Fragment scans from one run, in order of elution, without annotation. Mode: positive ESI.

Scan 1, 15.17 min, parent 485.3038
122.122	32.6
123.042	100.0
164.920	87.6
181.083	98.9
195.101	42.8
197.079	51.4
203.156	42.3
223.095	64.2
239.125	42.2
253.142	44.7
256.265	92.7
295.150	46.2
313.164	30.1
325.162	42.1
353.195	65.9
355.138	31.8
369.182	30.5
387.241	40.0

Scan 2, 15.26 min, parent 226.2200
100.106	69.1
123.095	13.5
127.160	4.4
141.169	31.1
143.126	4.4
166.200	73.1
167.182	100.0
168.193	12.6
180.170	10.4
184.177	8.4

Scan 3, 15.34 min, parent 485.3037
255.156	22.1
295.158	14.8
313.160	14.4
353.199	17.7
355.102	22.4
359.239	18.7
365.340	13.2
371.248	14.0
397.148	24.8
425.070	61.4
426.073	14.0
427.143	32.8
439.121	15.7
441.115	17.8
449.354	19.6
467.121	100.0
468.313	37.5
476.396	17.4

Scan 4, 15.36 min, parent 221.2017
95.097	5.0
109.135	7.9
123.137	5.8
137.105	6.7
151.188	6.2
161.159	24.2
163.149	12.6
165.210	14.7
175.168	34.7
179.184	12.1
193.249	18.7
203.157	100.0
204.120	12.5

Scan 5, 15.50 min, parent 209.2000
113.152	7.1
124.164	9.9
135.179	5.6
139.168	20.6
149.093	51.2
151.084	13.7
152.120	53.9
153.177	15.1
163.165	4.1
166.169	6.7
167.034	33.2
177.151	6.0
181.192	8.8
182.185	53.8
191.087	100.0

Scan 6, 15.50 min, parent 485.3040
91.054	44.3
123.042	61.7
137.058	42.8
164.921	52.7
181.084	100.0
195.100	74.7
203.155	54.7
209.078	40.0
223.095	47.6
239.126	48.5
253.142	47.8
295.154	49.5
325.163	39.4
329.170	69.8
330.181	55.7
344.193	50.6
353.195	52.1
425.185	42.5

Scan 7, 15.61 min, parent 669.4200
283.176	9.3
395.227	14.1
441.242	11.9
455.338	13.2
507.221	9.1
526.637	9.7
537.464	10.8
539.458	9.3
597.130	12.1
609.427	40.4
611.303	100.0
613.235	11.6
625.190	13.0
626.589	10.6
633.266	14.2
637.360	9.9
651.373	16.8
652.550	9.5

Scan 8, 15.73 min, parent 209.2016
124.142	7.1
149.041	39.4
163.191	9.8
167.075	43.7
181.202	6.6
191.106	100.0
192.189	19.2

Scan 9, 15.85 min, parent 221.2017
125.019	7.2
137.132	8.8
147.157	6.3
159.122	4.4
161.197	25.8
163.201	12.9
165.110	13.8
175.143	23.4
177.214	9.6
179.175	23.5
193.086	19.1
203.244	100.0
204.112	9.3

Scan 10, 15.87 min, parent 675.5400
184.039	100.0
657.605	13.2

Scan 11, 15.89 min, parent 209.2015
121.105	7.6
125.077	7.3
138.152	9.3
139.158	20.7
149.108	48.4
151.086	13.2
152.137	38.2
153.197	14.7
163.137	6.3
167.042	37.5
173.125	7.0
177.204	6.5
181.102	7.4
191.191	100.0
192.143	22.8

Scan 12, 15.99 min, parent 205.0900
104.108	4.7
109.144	18.2
121.067	14.1
131.061	12.4
145.127	18.5
149.097	100.0
159.137	11.6
161.162	15.8
163.158	15.7
164.081	23.4
172.964	5.9
177.183	73.9
187.159	67.9

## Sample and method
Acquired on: LTQ Velos ETD
Sample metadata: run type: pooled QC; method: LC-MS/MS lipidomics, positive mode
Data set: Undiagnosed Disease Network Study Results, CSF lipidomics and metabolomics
